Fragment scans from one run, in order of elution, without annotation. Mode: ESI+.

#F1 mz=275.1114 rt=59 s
strong (>30%): 275.1104
medium (5-30%): 259.1621 259.1096 213.0073 194.0568 143.0758 114.1026
weak (<5%): 203.1306 189.0187 154.9608 134.1126 132.1000 109.0613 82.9589

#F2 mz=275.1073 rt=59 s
strong (>30%): 275.1106
medium (5-30%): 251.0736 219.1406 210.9630 206.0509 203.0537 163.0792 99.9842
weak (<5%): 241.1060 205.0292 203.1358 159.0537 149.0933 79.0500

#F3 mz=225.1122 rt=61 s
strong (>30%): 225.1084
medium (5-30%): 208.1441 170.0820 167.1091 167.0740 141.9595 127.0778
weak (<5%): 176.0452 171.0176 163.9404 159.9577 139.1104 119.0858 116.9619

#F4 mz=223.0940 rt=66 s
strong (>30%): 223.0951
medium (5-30%): 205.0453 196.1190 195.9728 191.0015 177.9570 177.0896 167.0808 163.0734 143.0624 136.9274 118.9391 108.0532 101.0579

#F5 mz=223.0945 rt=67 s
strong (>30%): 223.0961
medium (5-30%): 207.1232 205.0621 192.1289 182.9685 178.0890 175.0428 173.0300 163.1044 157.0744 145.0507 127.0390 109.0994 103.0382

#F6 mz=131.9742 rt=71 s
strong (>30%): 118.0453
medium (5-30%): 129.0383 127.0490 109.0382 107.9975 106.0516 104.0501 100.0339 97.0236 93.0196 87.1000 82.9813 82.0231 80.0622

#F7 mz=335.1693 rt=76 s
strong (>30%): 335.1686
medium (5-30%): 333.2126 333.0558 331.0372 289.7050 282.9598 273.1407 247.0207 219.8492 218.8698 191.0832 157.0416 109.1014 85.0973

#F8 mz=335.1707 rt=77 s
strong (>30%): 335.1672
medium (5-30%): 333.1458 318.1726 274.0425 226.0624 197.0170 196.9301 171.0611 153.0166 151.0743 150.0645 123.0569 122.0332 121.0193

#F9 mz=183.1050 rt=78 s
strong (>30%): 165.0904 159.9689 141.9574
medium (5-30%): 167.1063 165.0543 155.1089 137.0922 137.0572 133.0279 132.9624 125.0585 113.9638 112.9513 97.9654

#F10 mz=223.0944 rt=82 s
strong (>30%): 223.0942
weak (<5%): 205.1104 205.0813 200.0480 198.9855 196.0166 182.9853 182.0825 174.0533 173.0379 157.0015 130.9994 125.0585 84.0795

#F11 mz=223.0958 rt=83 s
strong (>30%): 223.0936
weak (<5%): 208.8394 202.9330 189.1264 182.9455 181.9853 181.0831 162.0637 141.9552 128.0178 127.0443 115.0528 111.9808 104.9866

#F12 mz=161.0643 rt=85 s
strong (>30%): 161.0638
medium (5-30%): 145.0648 139.0465 138.0421 131.0009 129.0294 121.9515 118.9948 113.9625 90.9445
weak (<5%): 127.9609
